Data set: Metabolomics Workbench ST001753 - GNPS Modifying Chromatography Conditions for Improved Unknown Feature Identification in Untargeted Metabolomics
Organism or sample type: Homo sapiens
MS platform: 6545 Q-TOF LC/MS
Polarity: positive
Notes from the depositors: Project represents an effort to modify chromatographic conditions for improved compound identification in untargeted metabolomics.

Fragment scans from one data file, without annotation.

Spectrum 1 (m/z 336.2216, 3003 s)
Main peaks (over 10%) at m/z 55.0549, 73.0647, 83.0849, 95.0859, 105.0683, 160.1132, 192.1445, 197.0279, 295.0225, 300.1996.

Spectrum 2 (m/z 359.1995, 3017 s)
Main peaks (over 10%) at m/z 78.9849, 95.0851, 100.0211, 123.0806, 135.0461, 144.0132, 147.0815, 199.1134, 201.0905, 299.0902.

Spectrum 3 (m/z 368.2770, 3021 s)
Main peaks (over 10%) at m/z 56.0208, 95.0841, 119.0844, 215.1410, 225.1597, 229.1587, 254.0372, 279.2125, 297.2183, 315.2342.

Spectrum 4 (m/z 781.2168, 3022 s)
Main peaks (over 10%) at m/z 301.1473, 644.1641, 735.0727, 739.0934, 781.2169.
Other peaks (up to 10%) at m/z 72.0802, 475.6859, 607.9616, 714.0654, 745.0904.

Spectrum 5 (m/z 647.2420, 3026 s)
Main peaks (over 10%) at m/z 109.0270, 169.0856, 220.1413, 274.1214, 305.1465, 306.1481, 341.1080, 597.2224, 615.2461, 647.2412.

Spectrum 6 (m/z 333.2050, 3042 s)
Main peaks (over 10%) at m/z 87.0426, 93.0675, 95.0855, 126.9836, 136.1203, 142.9813, 147.1146, 195.1166, 315.1884, 333.2003.

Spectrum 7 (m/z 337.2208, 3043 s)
Main peaks (over 10%) at m/z 43.0551, 71.0863, 93.0710, 95.0860, 123.0417, 153.1237, 163.1080, 229.1911, 249.1210, 277.8741.

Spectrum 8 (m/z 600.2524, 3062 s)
Main peaks (over 10%) at m/z 136.1171, 275.1350, 298.0453, 298.1252, 299.1340, 314.1172, 502.2334, 527.2187, 582.2343, 600.2525.

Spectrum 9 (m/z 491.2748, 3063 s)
Main peaks (over 10%) at m/z 43.0182, 101.0592, 133.0612, 136.1201, 181.0058, 199.0195, 249.1172, 441.1156, 447.0650, 473.1505.

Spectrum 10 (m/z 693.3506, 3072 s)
Main peaks (over 10%) at m/z 165.0889, 301.1526, 302.1513, 327.1651, 373.1139, 403.1757, 492.2438, 536.2352, 625.0802, 628.2961.

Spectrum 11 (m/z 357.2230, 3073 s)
Main peaks (over 10%) at m/z 84.0438, 109.0996, 113.0576, 121.1008, 145.1016, 150.0798, 189.1236, 253.1412, 300.1030, 317.0977.

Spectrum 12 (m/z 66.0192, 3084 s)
Main peaks (over 10%) at m/z 46.5103, 51.0224.
Other peaks (up to 10%) at m/z 46.5395.

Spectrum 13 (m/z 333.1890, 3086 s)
Main peaks (over 10%) at m/z 87.0458, 93.0683, 95.0845, 143.0809, 145.0992, 159.1151, 173.0538, 183.0373, 201.1257, 208.0695.

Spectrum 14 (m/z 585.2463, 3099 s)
Main peaks (over 10%) at m/z 279.1278, 303.1174, 304.0631, 304.1208, 305.1216, 323.1395, 443.2570, 539.2192, 567.2158, 585.2493.

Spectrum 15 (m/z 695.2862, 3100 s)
Main peaks (over 10%) at m/z 142.9373, 301.1526, 415.1511, 416.1539, 519.3524.
Other peaks (up to 10%) at m/z 84.0423, 101.1167, 182.0650, 303.1172, 329.1778.

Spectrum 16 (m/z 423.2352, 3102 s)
Main peaks (over 10%) at m/z 97.0622, 141.0551, 145.0974, 186.0547, 234.0675, 235.1249, 269.1374, 290.0529, 405.1089, 423.2318.

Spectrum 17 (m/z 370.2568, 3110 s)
Main peaks (over 10%) at m/z 57.0712, 95.0859, 105.0695, 117.0685, 147.0776, 147.1181, 163.0748, 273.1830, 299.2017, 310.0790.

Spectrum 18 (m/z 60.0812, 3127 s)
Main peaks (over 10%) at m/z 43.0173, 44.0498, 45.0569, 60.0809.
Other peaks (up to 10%) at m/z 42.0343, 44.0122.

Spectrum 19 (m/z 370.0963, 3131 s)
Main peaks (over 10%) at m/z 69.0695, 71.0846, 81.0693, 93.0692, 110.1046, 161.1332, 278.8870, 296.0966, 324.0819, 370.0952.

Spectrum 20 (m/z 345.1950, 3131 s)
Main peaks (over 10%) at m/z 60.0814, 120.9654, 201.0524, 286.1409.
Other peaks (up to 10%) at m/z 85.0263, 110.1047, 111.0426, 211.0320, 227.1175, 254.8624.

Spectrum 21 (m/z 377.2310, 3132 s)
Main peaks (over 10%) at m/z 91.0928, 179.0331, 203.9462, 217.0321, 219.1689, 229.8548, 247.0903, 359.1278, 360.1079, 377.2271.

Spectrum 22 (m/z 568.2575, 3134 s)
Main peaks (over 10%) at m/z 429.2231, 430.2253, 488.2939.
Other peaks (up to 10%) at m/z 126.0206, 153.0529, 314.1470, 442.2926, 477.8231, 511.7576, 548.7515.

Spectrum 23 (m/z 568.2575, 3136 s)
Main peaks (over 10%) at m/z 119.0500, 139.0750, 308.1133, 374.1364, 429.2226, 430.2263, 488.2946, 505.2114, 568.2516.
Other peaks (up to 10%) at m/z 444.1800.

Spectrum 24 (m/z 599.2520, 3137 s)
Main peaks (over 10%) at m/z 189.0996, 464.2752, 581.2345, 599.2508.
Other peaks (up to 10%) at m/z 124.0492, 249.0724, 325.1552, 353.2442, 405.1899, 565.9347.

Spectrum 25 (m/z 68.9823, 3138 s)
Main peaks (over 10%) at m/z 40.0193, 41.0380, 42.0423, 53.0393, 68.9810.
Other peaks (up to 10%) at m/z 53.0693.

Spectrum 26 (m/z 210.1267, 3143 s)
Main peaks (over 10%) at m/z 88.0476, 106.0014, 107.0858, 108.0526, 146.9263, 180.0789, 180.9434, 181.0877, 195.1027, 210.1263.

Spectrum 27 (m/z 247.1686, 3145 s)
Main peaks (over 10%) at m/z 91.0535, 109.0643, 112.8763, 115.0497, 121.0986, 172.8609, 181.0482, 183.0109, 186.8634, 219.1770.

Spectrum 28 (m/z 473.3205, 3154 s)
Main peaks (over 10%) at m/z 72.0806, 110.0717, 113.0215, 231.1369, 297.2348, 317.1122, 325.9889, 333.0928, 437.2953, 445.7466.

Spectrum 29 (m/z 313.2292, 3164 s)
Main peaks (over 10%) at m/z 69.0317, 71.0861, 81.0694, 91.0545, 113.0951, 127.1105, 163.1094, 165.0850, 245.1925, 267.1592.

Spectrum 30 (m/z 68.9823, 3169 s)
Main peaks (over 10%) at m/z 40.4941, 41.0383, 42.0352, 53.0370.

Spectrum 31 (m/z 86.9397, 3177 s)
Main peaks (over 10%) at m/z 43.0556, 45.0340, 55.9346, 56.9419, 69.9345, 70.9407.

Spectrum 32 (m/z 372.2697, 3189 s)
Main peaks (over 10%) at m/z 83.0860, 91.0533, 105.0685, 107.0479, 133.0992, 161.0945, 175.1498, 259.2061, 295.2255, 354.2477.

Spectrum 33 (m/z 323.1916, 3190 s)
Main peaks (over 10%) at m/z 55.0543, 95.0851, 109.1008, 128.9829, 133.0986, 149.0205, 185.1325, 243.1541, 302.9140, 305.1146.

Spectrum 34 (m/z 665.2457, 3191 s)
Main peaks (over 10%) at m/z 299.1353, 315.0958, 315.1288, 322.1199, 333.1014, 511.2016, 529.2009, 587.2059, 647.0079, 665.2425.

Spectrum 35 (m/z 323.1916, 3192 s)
Main peaks (over 10%) at m/z 69.0703, 83.0488, 83.0843, 91.0534, 93.0687, 95.0835, 111.0800, 123.0788, 133.0675, 323.1883.

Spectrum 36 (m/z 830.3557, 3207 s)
Main peaks (over 10%) at m/z 186.1030, 282.1024, 351.2287, 393.1319, 532.2188, 544.2205, 545.2200, 785.0771, 786.3638, 825.6577.

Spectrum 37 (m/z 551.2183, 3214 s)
Main peaks (over 10%) at m/z 104.1066, 184.0714, 219.2054, 247.9603, 399.1832, 445.1881, 459.2009, 487.1972, 505.2059, 551.2150.

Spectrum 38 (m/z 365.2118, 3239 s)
Main peaks (over 10%) at m/z 57.0709, 85.0289, 93.0710, 125.0013, 129.0712, 137.0937, 151.1083, 181.0836, 200.1458, 293.1750.

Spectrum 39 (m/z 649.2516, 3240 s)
Main peaks (over 10%) at m/z 234.1083, 302.1155, 317.1087, 319.1414, 323.1240, 342.1009, 427.1501, 455.3405, 631.2263, 649.2491.

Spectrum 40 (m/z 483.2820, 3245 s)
Main peaks (over 10%) at m/z 43.0194, 109.1026, 137.0963, 177.1614, 231.2117, 251.1590, 307.2170, 314.0774, 385.1801, 385.2676.

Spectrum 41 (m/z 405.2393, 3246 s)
Main peaks (over 10%) at m/z 126.0226, 176.0949, 233.1343, 277.2125, 288.1996, 295.2274, 334.1198, 387.2480, 388.2519, 403.2683.

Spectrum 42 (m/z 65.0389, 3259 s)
Main peaks (over 10%) at m/z 63.0215.

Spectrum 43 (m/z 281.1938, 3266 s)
Main peaks (over 10%) at m/z 55.0558, 72.0812, 83.0867, 93.0693, 95.0860, 109.0635, 125.0957, 161.1306, 187.1471, 191.1370.

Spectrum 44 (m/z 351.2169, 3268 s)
Main peaks (over 10%) at m/z 93.0697, 157.1004, 260.0769, 292.2219, 305.2179, 307.2574, 351.2117.
Other peaks (up to 10%) at m/z 171.1148, 225.0947, 255.1695.

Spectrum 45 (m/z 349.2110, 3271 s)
Main peaks (over 10%) at m/z 111.0423, 149.0565, 175.0749, 185.0954, 192.1832, 203.1071, 221.1570, 261.0333, 279.0822, 282.9383.

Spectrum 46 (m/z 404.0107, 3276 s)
Main peaks (over 10%) at m/z 110.0914, 125.0154, 176.9846, 234.0210, 261.0056, 287.9855, 314.1317, 328.0154, 372.0055.
Other peaks (up to 10%) at m/z 329.0252.

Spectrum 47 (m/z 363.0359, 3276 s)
Main peaks (over 10%) at m/z 63.0004, 131.0302, 132.0379, 139.0170, 277.0226.
Other peaks (up to 10%) at m/z 69.0526, 181.1065, 232.1902, 235.1037, 241.1440.

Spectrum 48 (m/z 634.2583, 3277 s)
Main peaks (over 10%) at m/z 299.1605, 300.1631, 428.1723, 429.1799, 634.2676.
Other peaks (up to 10%) at m/z 73.0827, 187.1105, 318.1397, 427.1673, 459.3264.

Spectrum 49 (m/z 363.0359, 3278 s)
Main peaks (over 10%) at m/z 131.0297, 139.0156, 277.0229.
Other peaks (up to 10%) at m/z 121.1240, 129.0075, 151.1326, 159.1071, 211.9140, 224.0550, 241.2171.

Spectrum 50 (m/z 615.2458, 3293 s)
Main peaks (over 10%) at m/z 329.1085, 486.2240, 584.2082, 615.2429.
Other peaks (up to 10%) at m/z 73.0843, 361.1176, 468.2155, 555.2153, 579.2114, 580.5350.

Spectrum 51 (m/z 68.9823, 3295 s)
Main peaks (over 10%) at m/z 40.4954, 41.0393, 42.0351.

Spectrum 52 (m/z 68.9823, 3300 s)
Main peaks (over 10%) at m/z 41.0390, 42.0350.

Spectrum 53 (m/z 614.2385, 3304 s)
Main peaks (over 10%) at m/z 597.2328, 614.2378.
Other peaks (up to 10%) at m/z 129.0687, 147.0773, 162.0258, 315.0948, 377.1298, 438.2271, 482.2013, 578.2457.

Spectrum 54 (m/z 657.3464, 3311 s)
Main peaks (over 10%) at m/z 451.2137, 452.2185.
Other peaks (up to 10%) at m/z 245.0802, 251.0988.

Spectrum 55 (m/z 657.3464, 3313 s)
Main peaks (over 10%) at m/z 451.2120, 452.2153.
Other peaks (up to 10%) at m/z 164.9276, 262.0233, 313.0964, 389.1841, 452.1401, 613.1457, 627.1281, 639.2368.

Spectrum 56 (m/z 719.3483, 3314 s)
Main peaks (over 10%) at m/z 263.0934, 307.0839, 451.2354, 469.2232, 513.2146, 514.2198.
Other peaks (up to 10%) at m/z 219.1030, 588.8610, 655.1129, 719.3586.

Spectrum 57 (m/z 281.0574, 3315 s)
Main peaks (over 10%) at m/z 109.0647, 122.9891, 124.9904, 136.9897, 137.0035, 162.9830, 164.9980, 176.9988, 182.9941, 219.0454.

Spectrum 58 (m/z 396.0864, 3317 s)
Main peaks (over 10%) at m/z 120.0508, 258.0657, 259.1698, 274.0632, 275.0657, 302.0631, 320.0698.
Other peaks (up to 10%) at m/z 159.9967, 230.0723, 321.0663.

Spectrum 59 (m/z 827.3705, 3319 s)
Main peaks (over 10%) at m/z 515.2436, 559.2357, 560.2321.
Other peaks (up to 10%) at m/z 249.0982, 497.2332, 541.2259, 577.2099, 772.1948, 807.6658, 816.6559.

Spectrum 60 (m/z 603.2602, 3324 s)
Main peaks (over 10%) at m/z 291.1164, 299.1369, 300.1405, 301.1461, 302.1535, 303.1383, 304.1331, 305.1382, 335.0844, 410.2318.

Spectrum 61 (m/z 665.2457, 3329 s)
Main peaks (over 10%) at m/z 188.0660, 197.0997, 315.0922, 315.1302, 316.1022, 333.1069, 511.1966, 529.2032, 587.2083, 649.5850.

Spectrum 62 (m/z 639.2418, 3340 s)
Main peaks (over 10%) at m/z 323.0994, 324.0784, 324.1031, 325.1129, 335.0959, 339.1332, 341.1108, 389.1339, 621.2262, 639.2383.

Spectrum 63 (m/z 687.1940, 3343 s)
Main peaks (over 10%) at m/z 114.0609, 204.1804, 227.0748, 353.0530, 465.1203, 483.1348, 484.1374, 591.6057, 669.1627, 670.1535.

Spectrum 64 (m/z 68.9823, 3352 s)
Main peaks (over 10%) at m/z 54.0338.

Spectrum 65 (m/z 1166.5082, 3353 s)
Main peaks (over 10%) at m/z 583.2534, 584.2567, 1166.5009.
Other peaks (up to 10%) at m/z 585.2593.

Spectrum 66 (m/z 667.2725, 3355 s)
Main peaks (over 10%) at m/z 500.1772, 514.1920, 516.2066, 517.2113, 621.2314, 635.2384, 667.2662.
Other peaks (up to 10%) at m/z 515.2049, 635.1967, 637.1681.

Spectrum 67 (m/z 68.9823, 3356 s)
Main peaks (over 10%) at m/z 41.0396, 42.0351.
Other peaks (up to 10%) at m/z 41.0688.

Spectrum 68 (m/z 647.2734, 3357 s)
Main peaks (over 10%) at m/z 205.0965, 296.1096, 464.2049, 495.2216, 496.2338, 529.2026, 582.2451, 583.2465, 601.2551, 615.2651.

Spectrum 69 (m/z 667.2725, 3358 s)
Main peaks (over 10%) at m/z 500.1761, 514.1953, 515.2008, 516.2083, 517.2086, 635.2444, 667.2744.
Other peaks (up to 10%) at m/z 174.0538, 315.1315, 591.2195.

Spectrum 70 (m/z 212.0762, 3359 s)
Main peaks (over 10%) at m/z 67.0521, 81.0717, 109.0097, 110.1039, 128.1425, 149.8665, 151.8605, 167.9889.
Other peaks (up to 10%) at m/z 84.9365, 164.1036.

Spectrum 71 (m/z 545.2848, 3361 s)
Main peaks (over 10%) at m/z 74.0970, 217.0306, 334.0398, 351.2532, 369.2595, 370.2629, 468.2164, 485.1409, 486.2324, 527.2313.

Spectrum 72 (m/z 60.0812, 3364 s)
Main peaks (over 10%) at m/z 43.0180, 44.0504, 60.0812.
Other peaks (up to 10%) at m/z 45.0214, 45.0571.

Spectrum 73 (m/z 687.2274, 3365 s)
Main peaks (over 10%) at m/z 86.0967, 348.0840, 465.1317, 466.1217, 483.1365, 669.2081, 687.2243.
Other peaks (up to 10%) at m/z 343.1102, 484.1393, 670.1572.

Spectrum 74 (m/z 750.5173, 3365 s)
Main peaks (over 10%) at m/z 285.1855, 286.1912, 302.2121, 303.2169.
Other peaks (up to 10%) at m/z 165.1614, 166.1663, 207.1731, 304.2130, 449.3058, 750.5084.

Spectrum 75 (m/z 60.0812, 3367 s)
Main peaks (over 10%) at m/z 43.0189, 44.0502, 45.0578.
Other peaks (up to 10%) at m/z 42.0353.

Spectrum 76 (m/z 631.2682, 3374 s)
Main peaks (over 10%) at m/z 295.1062, 299.1377, 455.2556, 462.1978, 476.1764, 494.2231, 581.2311, 582.2420, 599.2484, 613.2239.

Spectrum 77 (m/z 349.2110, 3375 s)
Main peaks (over 10%) at m/z 43.0541, 57.0327, 67.0545, 100.1107, 109.1012, 123.1155, 205.1534, 233.1471, 239.1770, 287.1880.

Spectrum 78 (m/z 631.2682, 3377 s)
Main peaks (over 10%) at m/z 295.0992, 299.1355, 455.2623, 462.2026, 476.1776, 478.1869, 581.2371, 599.2488, 613.2280, 629.1494.

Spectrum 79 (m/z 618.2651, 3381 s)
Main peaks (over 10%) at m/z 203.1779, 298.1248, 299.1369, 300.1393, 301.1142, 302.1266, 318.1517, 442.3462, 540.2222, 618.2560.

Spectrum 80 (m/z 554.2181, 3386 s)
Main peaks (over 10%) at m/z 302.1314, 343.1689, 344.1770, 360.1817, 360.2899, 361.1833, 362.1844, 379.1926, 420.1949, 421.1953.

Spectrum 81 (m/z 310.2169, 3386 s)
Main peaks (over 10%) at m/z 84.9606, 264.1954, 278.2085.
Other peaks (up to 10%) at m/z 93.0688, 95.0863, 97.0996, 123.0793, 130.0481, 154.0587, 246.1866.

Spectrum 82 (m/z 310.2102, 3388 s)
Main peaks (over 10%) at m/z 246.1840, 264.1954, 278.2061.
Other peaks (up to 10%) at m/z 55.0548, 71.0489, 83.0861, 134.0979, 158.9034, 161.0102, 180.1033.

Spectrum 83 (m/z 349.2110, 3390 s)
Main peaks (over 10%) at m/z 58.0637, 85.0634, 111.0253, 159.1145, 161.0985, 187.1399, 189.0909, 305.2074, 314.2130, 331.1875.

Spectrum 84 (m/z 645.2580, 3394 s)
Main peaks (over 10%) at m/z 222.0042, 295.1000, 469.3649, 581.2345, 599.2449, 613.2239, 614.2347, 645.2523.
Other peaks (up to 10%) at m/z 462.1983, 524.1599.

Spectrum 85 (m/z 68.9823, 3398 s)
Main peaks (over 10%) at m/z 41.0383.
Other peaks (up to 10%) at m/z 59.8465.

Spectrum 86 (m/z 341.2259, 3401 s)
Main peaks (over 10%) at m/z 85.1005, 93.0706, 95.0837, 107.0858, 119.0856, 121.1018, 131.0863, 147.1171, 171.1179, 323.2147.

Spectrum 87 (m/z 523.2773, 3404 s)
Main peaks (over 10%) at m/z 217.0314, 285.1807, 329.2408, 347.2533, 505.2272, 506.2207, 523.2834.
Other peaks (up to 10%) at m/z 348.2526, 504.1989, 521.2241.

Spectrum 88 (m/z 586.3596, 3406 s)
Main peaks (over 10%) at m/z 121.0510, 122.0561, 159.0226, 337.2473, 412.2842, 430.2931, 466.3128, 523.1912, 541.2100, 568.2237.

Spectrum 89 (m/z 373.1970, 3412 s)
Main peaks (over 10%) at m/z 83.0854, 95.0851, 109.1007, 159.1160, 195.0667, 215.1787, 261.1853, 313.1176, 356.2617, 373.1944.

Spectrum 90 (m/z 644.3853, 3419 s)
Main peaks (over 10%) at m/z 415.3041, 432.3065, 433.3124, 451.3229, 613.2289.
Other peaks (up to 10%) at m/z 94.0634, 450.3199, 452.3300, 469.2759, 609.3372.

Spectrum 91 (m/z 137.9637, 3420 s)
Main peaks (over 10%) at m/z 44.0135, 55.9351, 81.0571, 81.0657, 81.9374, 88.0306, 92.0476, 92.0578, 97.0037, 109.0628.

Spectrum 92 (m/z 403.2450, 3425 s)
Main peaks (over 10%) at m/z 102.0512, 123.0776, 166.0518, 167.1033, 174.1333, 359.1725, 367.2200, 386.2032, 386.2425, 403.2456.

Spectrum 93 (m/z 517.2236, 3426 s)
Main peaks (over 10%) at m/z 142.9374, 341.2449, 517.2172.
Other peaks (up to 10%) at m/z 83.0504, 154.0011, 205.1241, 261.1529, 302.9855, 385.8340, 419.2533.

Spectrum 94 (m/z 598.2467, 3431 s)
Main peaks (over 10%) at m/z 104.1075, 120.9676, 145.0973, 386.1487, 410.1490, 504.1854, 539.2390, 548.2048, 581.2330, 598.2397.

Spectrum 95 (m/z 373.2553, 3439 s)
Main peaks (over 10%) at m/z 79.0546, 85.0286, 95.0483, 99.0813, 155.1063, 175.0145, 309.2534, 317.1127, 337.2486, 373.2498.

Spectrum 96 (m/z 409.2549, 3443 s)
Main peaks (over 10%) at m/z 123.0812, 139.0737, 157.1005, 179.1390, 227.1743, 253.1955, 319.2017, 325.1359, 391.1541, 409.2550.

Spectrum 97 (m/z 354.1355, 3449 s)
Main peaks (over 10%) at m/z 72.0808, 239.0696, 295.0970, 313.1028.
Other peaks (up to 10%) at m/z 100.9917, 113.9622, 146.9955, 149.1302, 255.0853, 265.0883.

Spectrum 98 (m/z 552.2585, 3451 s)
Main peaks (over 10%) at m/z 162.0755, 195.0831, 232.9538, 269.0576, 376.2831, 413.2284, 414.2335, 453.9471, 472.2989, 520.0315.

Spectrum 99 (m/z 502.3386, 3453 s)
Main peaks (over 10%) at m/z 57.0721, 85.0276, 141.0166, 195.1305, 269.2101, 326.2722, 430.3180, 458.2381, 502.3376.
Other peaks (up to 10%) at m/z 135.1167.

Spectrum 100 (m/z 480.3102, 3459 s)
Main peaks (over 10%) at m/z 71.0509, 121.0487, 298.8467, 325.2511, 371.2590, 372.2598, 416.2643, 434.2635, 444.2094, 480.3146.

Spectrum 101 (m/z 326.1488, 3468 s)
Main peaks (over 10%) at m/z 167.0596, 180.1006, 195.0529, 280.1424.
Other peaks (up to 10%) at m/z 85.0275, 149.1302, 173.1315, 177.1613, 280.2327, 326.1481.

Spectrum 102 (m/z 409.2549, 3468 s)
Main peaks (over 10%) at m/z 75.0979, 100.1108, 149.1326, 151.0689, 176.1103, 189.1597, 211.1482, 279.1576, 319.2203, 409.2488.

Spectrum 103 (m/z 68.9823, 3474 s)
Main peaks (over 10%) at m/z 41.0382, 42.0341, 42.1387.

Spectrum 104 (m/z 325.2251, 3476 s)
Main peaks (over 10%) at m/z 67.0534, 79.0548, 107.0855, 121.1001, 149.1286, 185.1288, 195.1134, 265.1862, 279.1382, 325.2253.

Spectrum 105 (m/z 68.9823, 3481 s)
Main peaks (over 10%) at m/z 42.0351, 67.0531.

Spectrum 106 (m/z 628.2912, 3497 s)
Main peaks (over 10%) at m/z 317.1360, 334.1407, 453.2214.
Other peaks (up to 10%) at m/z 311.2036, 316.1723, 330.1519, 335.1413, 378.2312, 414.2921, 434.2332.

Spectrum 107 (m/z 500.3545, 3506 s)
Main peaks (over 10%) at m/z 86.0965, 184.0718, 185.0755, 500.3555.
Other peaks (up to 10%) at m/z 87.0981, 109.0268, 255.2094, 307.1266, 316.2789, 359.2475.

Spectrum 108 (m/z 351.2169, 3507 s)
Main peaks (over 10%) at m/z 46.0657, 109.1007, 121.0649, 133.1010, 211.0255, 278.0871, 285.1686, 287.1954, 333.1971, 351.2122.

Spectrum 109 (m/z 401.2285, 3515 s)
Main peaks (over 10%) at m/z 369.2571, 401.2276.
Other peaks (up to 10%) at m/z 57.0527, 89.1153, 97.0638, 99.0457, 120.0075, 233.1465, 296.1059, 319.2626.

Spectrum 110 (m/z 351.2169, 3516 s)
Main peaks (over 10%) at m/z 123.0773, 123.1152, 135.1155, 149.0950, 195.1348, 211.1112, 251.1795, 283.2009, 291.2297, 333.2021.

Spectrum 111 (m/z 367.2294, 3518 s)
Main peaks (over 10%) at m/z 69.0706, 85.1009, 99.9868, 113.0588, 139.0336, 193.0654, 205.1572, 243.0474, 286.1433, 331.2250.

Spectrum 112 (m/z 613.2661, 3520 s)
Main peaks (over 10%) at m/z 211.0811, 284.1184, 358.2178, 386.1821, 412.1595, 437.3000, 447.2139, 537.2428, 581.2404, 613.2599.

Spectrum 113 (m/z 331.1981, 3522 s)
Main peaks (over 10%) at m/z 69.0706, 81.0693, 93.0691, 107.0825, 135.1161, 148.1176, 189.1287, 209.1287, 285.1858, 313.1759.

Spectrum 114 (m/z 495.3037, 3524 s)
Main peaks (over 10%) at m/z 142.9375, 199.0199, 217.0310, 301.2124, 319.2271, 495.3059.
Other peaks (up to 10%) at m/z 97.0514, 100.1102, 218.0346, 317.2083.

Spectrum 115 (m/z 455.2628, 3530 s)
Main peaks (over 10%) at m/z 69.0686, 85.0274, 95.0829, 119.0864, 135.1169, 249.2155, 307.2419, 341.2097, 377.7589, 419.2382.

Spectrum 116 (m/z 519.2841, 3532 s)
Main peaks (over 10%) at m/z 177.1620, 199.0210, 217.0311, 264.9780, 281.0506, 325.2111, 326.2165, 341.0177, 343.2232.
Other peaks (up to 10%) at m/z 343.2508.

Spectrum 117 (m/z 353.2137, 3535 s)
Main peaks (over 10%) at m/z 72.0805, 79.0529, 85.0651, 105.0695, 119.0855, 123.0790, 125.0798, 159.0804, 201.1253, 318.1737.

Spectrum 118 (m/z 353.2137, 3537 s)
Main peaks (over 10%) at m/z 43.0175, 81.0692, 96.0897, 100.0831, 113.0595, 123.1174, 133.0634, 187.1115, 300.1618, 335.2309.
